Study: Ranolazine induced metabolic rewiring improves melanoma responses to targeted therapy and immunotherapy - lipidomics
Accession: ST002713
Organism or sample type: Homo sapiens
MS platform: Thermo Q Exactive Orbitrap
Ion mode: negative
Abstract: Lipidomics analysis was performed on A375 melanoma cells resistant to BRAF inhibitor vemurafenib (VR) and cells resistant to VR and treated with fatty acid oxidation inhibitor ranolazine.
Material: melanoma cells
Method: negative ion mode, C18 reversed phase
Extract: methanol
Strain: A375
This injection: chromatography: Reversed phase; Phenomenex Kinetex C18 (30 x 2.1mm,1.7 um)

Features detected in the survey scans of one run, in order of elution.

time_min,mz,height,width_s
4.27,535.277,2.4e4,4
4.28,267.234,2.6e4,3
4.28,549.293,2.4e4,2
4.28,473.203,2.2e4,5
4.28,407.195,3.2e4,9
4.28,411.312,2.9e4,32
4.28,443.243,2.5e4,2
4.28,245.895,2.4e4,2
4.28,183.139,2.3e4,4
4.29,369.229,2.4e4,3
4.30,411.240,2.6e4,4
4.30,509.363,4.4e4,29
4.30,204.973,2.4e4,6
4.30,315.218,2.2e4,3
4.31,134.894,1.0e5,10
4.31,156.980,6.3e4,11
4.31,159.978,4.5e4,12
4.31,160.973,4.0e4,8
4.31,136.891,3.4e4,6
4.32,161.913,4.8e4,34
4.33,419.266,3.1e4,26
4.33,533.262,3.0e4,4
4.33,792.582,1.0e5,5
4.33,1403.998,8.1e4,3
4.33,804.578,6.2e4,4
4.33,1430.014,6.0e4,2
4.33,776.559,5.4e4,4
4.33,871.694,4.5e4,2
4.33,700.530,3.9e4,2
4.33,461.277,3.9e4,39
4.33,391.317,3.3e4,13
4.33,790.537,2.7e4,2
4.33,531.318,2.7e4,12
4.34,742.541,1.6e5,4
4.34,821.568,1.4e5,4
4.34,748.529,1.3e5,4
4.34,750.546,1.2e5,4
4.34,816.578,1.1e5,4
4.34,722.515,1.1e5,5
4.34,716.525,8.6e4,4
4.34,790.563,8.5e4,4
4.34,846.623,8.4e4,3
4.34,747.519,7.5e4,4
4.34,842.594,7.1e4,5
4.34,764.523,7.1e4,3
4.34,795.551,6.8e4,5
4.34,774.545,6.4e4,4
4.34,746.515,6.3e4,5
4.34,794.544,6.2e4,5
4.34,847.583,6.1e4,5
4.34,788.551,5.8e4,5
4.34,868.609,5.2e4,4
4.34,866.593,4.9e4,5
4.34,761.586,4.6e4,5
4.34,793.532,3.9e4,5
4.34,740.526,3.7e4,2
4.34,830.594,3.6e4,3
4.34,840.578,3.6e4,3
4.34,353.270,3.2e4,29
4.34,633.620,3.2e4,21
4.34,714.510,3.2e4,2
4.34,425.292,2.8e4,4
4.35,819.553,4.7e4,6
4.35,529.302,3.1e4,28
4.35,375.182,2.5e4,6
4.35,281.125,3.1e4,18
4.35,193.087,2.4e4,5
4.37,274.138,3.2e4,33
4.37,427.271,2.8e4,2
4.37,375.239,2.7e4,3
4.37,561.292,2.4e4,3
4.37,387.239,2.2e4,5
4.37,207.139,4.1e4,50
4.37,181.053,2.5e4,11
4.37,315.218,2.5e4,7
4.38,353.161,3.4e4,40
4.38,461.204,3.3e4,29
4.38,487.292,3.1e4,23
4.38,243.953,2.7e4,7
4.38,343.249,2.5e4,3
4.38,340.204,2.5e4,2
4.39,529.264,3.4e4,27
4.39,242.112,2.7e4,5
4.39,215.056,2.2e4,4
4.39,228.124,2.8e4,3
4.39,391.235,2.7e4,18
4.39,300.154,2.6e4,7
4.39,559.314,2.6e4,7
4.39,203.092,2.3e4,2
4.39,170.082,2.1e4,3
4.41,407.194,3.4e4,23
4.41,421.246,2.7e4,10
4.41,367.249,2.4e4,6
4.41,499.292,3.1e4,12
4.41,575.309,3.0e4,24
4.41,158.126,2.0e4,2
4.42,374.191,2.5e4,5
4.42,427.271,2.3e4,2
4.42,543.282,2.8e4,8
4.42,397.297,2.6e4,7
4.42,557.298,2.4e4,5
4.43,194.049,3.0e4,21
4.43,478.253,2.5e4,10
4.44,441.286,3.2e4,26
4.44,233.155,2.7e4,6
4.44,509.422,2.5e4,4
4.44,441.323,3.0e4,29
4.44,469.280,2.6e4,7
4.44,288.996,2.3e4,5
4.44,589.322,2.2e4,3
4.45,199.805,1.2e5,27
4.45,232.975,5.7e4,21
4.45,292.062,5.6e4,25
4.45,447.261,3.6e4,36
4.45,297.099,3.1e4,36
4.45,513.270,3.0e4,9
4.45,371.245,3.0e4,29
4.45,508.240,2.9e4,16
4.45,473.203,2.9e4,20
4.45,160.841,2.8e4,3
4.45,229.181,2.8e4,27
4.45,340.204,2.8e4,14
4.45,492.209,2.7e4,7
4.45,239.202,2.7e4,11
4.45,395.354,2.3e4,3
4.46,494.225,3.1e4,28
4.46,256.200,2.7e4,25
4.46,579.537,2.5e4,3
4.46,301.144,2.4e4,9
4.46,570.278,2.2e4,4
4.46,335.172,2.7e4,13
4.47,547.313,2.9e4,29
4.47,415.271,2.4e4,9
4.47,593.374,2.4e4,6
4.47,191.107,3.0e4,6
4.47,343.249,2.5e4,6
4.47,481.427,2.4e4,11
4.48,269.151,4.3e4,14
4.48,170.082,3.5e4,3
4.48,157.097,3.5e4,5
4.48,182.082,3.4e4,14
4.48,209.129,3.4e4,3
4.48,169.098,3.2e4,5
4.48,358.197,2.6e4,10
4.48,193.087,2.5e4,3
4.48,524.236,2.3e4,4
4.49,552.267,3.3e4,25
4.49,318.164,3.1e4,31
4.49,397.260,2.9e4,27
4.49,164.071,2.8e4,15
4.49,413.157,2.7e4,5
4.49,535.277,2.7e4,8
4.49,215.056,2.5e4,8
4.49,127.039,2.2e4,5
4.49,512.236,2.8e4,23
4.50,573.292,2.8e4,16
4.50,411.239,2.7e4,19
4.50,374.192,2.4e4,4
4.50,315.218,2.4e4,3
4.50,246.107,2.2e4,2
4.51,330.165,3.1e4,25
4.51,427.270,2.3e4,3
4.52,411.203,3.7e4,33
4.52,421.246,3.2e4,13
4.52,204.973,3.1e4,20
4.52,535.313,3.0e4,22
4.52,375.240,2.7e4,5
4.52,557.297,2.5e4,2
4.53,455.229,3.3e4,31
4.53,559.313,3.2e4,4
4.53,501.308,3.0e4,25
4.53,427.307,3.0e4,12
4.53,551.308,2.5e4,4
4.53,357.265,2.4e4,8
4.53,480.209,2.2e4,3
4.53,543.282,2.2e4,2
4.53,323.151,2.1e4,3
4.53,491.251,3.9e4,35
4.53,403.162,2.8e4,5
4.53,316.149,2.1e4,4
4.53,570.278,2.1e4,4
4.54,367.249,2.6e4,12
4.54,579.537,2.5e4,8
4.55,547.276,3.4e4,32
4.55,510.220,2.2e4,2
4.55,367.177,2.1e4,7
4.55,277.067,5.0e4,22
4.55,250.048,2.6e4,10
4.55,483.370,2.5e4,7
4.56,365.267,3.2e4,36
4.56,245.895,3.0e4,11
4.56,391.316,2.8e4,4
4.56,292.026,5.3e4,25
4.56,465.468,2.3e4,3
4.57,450.199,3.1e4,22
4.57,537.490,2.8e4,21
4.57,492.209,2.7e4,10
4.57,531.318,2.5e4,13
4.58,495.282,2.6e4,16
4.58,272.123,2.5e4,6
